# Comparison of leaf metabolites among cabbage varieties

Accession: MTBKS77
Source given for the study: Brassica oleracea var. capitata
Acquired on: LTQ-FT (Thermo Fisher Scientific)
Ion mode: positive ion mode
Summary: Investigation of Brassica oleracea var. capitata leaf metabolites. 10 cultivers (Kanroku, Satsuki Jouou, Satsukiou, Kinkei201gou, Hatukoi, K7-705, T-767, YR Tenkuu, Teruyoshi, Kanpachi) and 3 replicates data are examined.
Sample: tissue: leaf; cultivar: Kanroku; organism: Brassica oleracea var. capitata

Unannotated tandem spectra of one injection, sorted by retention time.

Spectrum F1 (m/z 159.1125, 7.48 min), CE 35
MZ = [72.0831,85.0077,95.0936,101.9526,107.0899,112.9729,114.0858,115.1382,116.0814,117.0967,118.1389,129.0913,130.0503,136.8397,141.1242,142.1102,146.9393,150.1736]
ab = [5,1,2,2,1,6,8,8,3,10,4,1,2,1,100,28,1,5]

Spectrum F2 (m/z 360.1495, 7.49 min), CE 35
MZ = [116.1121,127.1205,133.9166,147.1036,163.1532,175.1812,180.1293,226.1974,227.2622,244.0521,251.0431,258.8145,270.0442,278.8098,281.2520,288.0300,289.0006,298.1291,300.2296,307.2862,318.2895,324.8465,332.3324,340.0195,342.3697,343.0846]
ab = [1,3,2,1,2,1,9,1,2,1,1,3,3,1,2,2,10,2,2,4,1,100,2,1,38,46]

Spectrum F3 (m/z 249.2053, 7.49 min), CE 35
MZ = [114.9931,133.0591,158.9738,173.0052,175.0383,188.9313,191.0724,193.1542,203.0279,231.1549]
ab = [27,2,1,100,8,3,1,2,3,9]

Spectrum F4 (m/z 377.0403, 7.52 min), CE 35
MZ = [307.9659,308.9570]
ab = [30,100]

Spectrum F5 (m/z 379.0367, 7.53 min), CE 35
MZ = [310.0151,310.9784]
ab = [31,100]

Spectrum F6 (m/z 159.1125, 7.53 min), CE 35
MZ = [72.1057,77.0257,81.0638,95.0952,99.1293,102.1199,107.0679,114.1370,115.0444,117.1341,118.1450,127.1571,131.1017,141.1163,142.1516,149.9746]
ab = [5,1,2,3,3,2,3,5,2,10,2,2,11,100,31,7]

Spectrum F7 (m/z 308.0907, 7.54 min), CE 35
MZ = [116.0819,144.1011,162.0939,175.0761,179.0910,202.0942,208.1192,209.0639,233.0562,244.0617,245.1796,265.9366,272.1382,280.0651,290.0232,291.0773]
ab = [2,3,27,1,100,3,1,1,15,11,3,5,1,14,6,2]

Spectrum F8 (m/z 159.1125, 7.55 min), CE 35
MZ = [73.0860,77.0335,83.9520,103.1309,113.1348,114.1519,115.0624,116.0570,117.1010,118.1434,127.0741,128.9807,131.0724,138.0116,141.0636,142.1073,147.0988,149.8759]
ab = [2,5,1,5,2,5,5,3,9,3,6,3,10,8,100,45,2,10]

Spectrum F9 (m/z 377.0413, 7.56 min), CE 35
MZ = [308.0265,309.0027]
ab = [32,100]

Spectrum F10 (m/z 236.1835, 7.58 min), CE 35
MZ = [154.0291,159.1159,171.8954,175.9426,177.1558,179.2296,190.0182,193.8214,206.9629,207.9400,218.2079]
ab = [3,57,17,20,8,10,57,12,12,6,100]

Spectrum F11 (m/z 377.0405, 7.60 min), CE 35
MZ = [308.1281,309.0359]
ab = [46,100]

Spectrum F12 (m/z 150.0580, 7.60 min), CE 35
MZ = [102.1772,104.0715,133.0710]
ab = [1,33,100]

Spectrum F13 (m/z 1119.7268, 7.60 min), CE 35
MZ = [581.3008,874.6282,1101.2439]
ab = [24,100,34]

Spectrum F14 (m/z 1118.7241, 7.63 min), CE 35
MZ = [438.7426]
ab = [100]

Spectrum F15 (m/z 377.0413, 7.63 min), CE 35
MZ = [286.7731,308.0566,308.9909]
ab = [1,33,100]

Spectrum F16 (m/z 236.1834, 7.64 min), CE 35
MZ = [149.1947,151.1756,159.2008,166.1849,172.1030,174.8673,175.8785,178.1623,179.1060,180.2266,190.0921,191.0717,194.9736,217.9825,219.2077]
ab = [2,21,21,100,14,5,9,2,14,33,5,4,11,24,23]

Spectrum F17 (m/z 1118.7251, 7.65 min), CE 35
MZ = [819.7164]
ab = [100]

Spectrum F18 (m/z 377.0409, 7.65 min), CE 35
MZ = [307.9766,309.0043]
ab = [31,100]

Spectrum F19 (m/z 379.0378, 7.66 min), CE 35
MZ = [309.9939,310.9493]
ab = [32,100]

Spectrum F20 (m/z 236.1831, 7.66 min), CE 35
MZ = [159.1069,166.1903,172.0555,173.1161,176.0718,180.0898,190.1481,190.8949,195.2211,206.0222,208.1441,218.1076,219.1778]
ab = [35,100,43,3,32,41,16,8,13,8,24,65,19]

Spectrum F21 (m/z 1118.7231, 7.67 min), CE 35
MZ = [624.7335]
ab = [100]

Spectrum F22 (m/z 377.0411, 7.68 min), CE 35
MZ = [307.9764,308.9541]
ab = [31,100]

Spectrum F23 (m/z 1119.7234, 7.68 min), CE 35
MZ = [1008.8098,1061.5815,1091.9009]
ab = [100,32,92]

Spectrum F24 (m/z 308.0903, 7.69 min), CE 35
MZ = [116.0826,144.1046,162.1533,175.1467,179.0794,202.0217,208.1975,209.2495,212.1442,233.0901,244.0465,245.0468,266.0319,272.2036,280.0333,290.0791,291.0289]
ab = [2,3,26,1,100,3,1,1,1,16,14,3,6,1,15,6,2]

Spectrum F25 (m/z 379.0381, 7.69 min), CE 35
MZ = [310.1500,311.0388]
ab = [45,100]

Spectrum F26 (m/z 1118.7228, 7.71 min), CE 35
MZ = [910.3279]
ab = [100]

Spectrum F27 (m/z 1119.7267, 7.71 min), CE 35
MZ = [810.8004,878.6117]
ab = [100,39]

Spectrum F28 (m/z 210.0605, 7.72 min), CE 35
MZ = [175.0411,192.9831]
ab = [6,100]

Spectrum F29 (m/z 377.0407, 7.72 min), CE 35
MZ = [307.9801,308.9644]
ab = [29,100]

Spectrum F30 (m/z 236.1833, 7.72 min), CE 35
MZ = [87.1244,166.1059,180.0976,217.9385]
ab = [100,2,2,2]

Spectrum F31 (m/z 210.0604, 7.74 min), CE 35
MZ = [175.0226,192.9126]
ab = [7,100]

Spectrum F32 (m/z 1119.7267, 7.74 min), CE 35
MZ = [876.3098]
ab = [100]

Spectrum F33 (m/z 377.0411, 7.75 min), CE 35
MZ = [307.9661,308.9788]
ab = [36,100]

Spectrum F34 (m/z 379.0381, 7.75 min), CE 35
MZ = [310.0398,310.9744]
ab = [39,100]

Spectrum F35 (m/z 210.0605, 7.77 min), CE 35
MZ = [175.1012,192.9425]
ab = [6,100]

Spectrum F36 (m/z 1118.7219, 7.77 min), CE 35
MZ = [372.3381]
ab = [100]

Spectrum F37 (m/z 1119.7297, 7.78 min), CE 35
MZ = [989.1392]
ab = [100]

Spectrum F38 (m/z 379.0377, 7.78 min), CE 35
MZ = [309.9710,310.9625]
ab = [32,100]

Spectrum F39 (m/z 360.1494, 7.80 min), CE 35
MZ = [145.0653,163.0422,165.8676,180.1194,181.0424,212.8919,244.0822,245.7679,258.8848,261.2451,270.1528,272.0487,276.7863,288.9949,291.1005,298.1873,300.0464,305.3426,307.2427,315.9490,324.0091,324.8368,327.9667,342.1772,342.9489,351.0961]
ab = [5,5,2,4,3,2,1,1,2,2,3,3,8,8,1,2,2,1,1,2,11,100,1,27,49,1]

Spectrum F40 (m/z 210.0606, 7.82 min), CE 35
MZ = [175.0276,192.9115]
ab = [6,100]
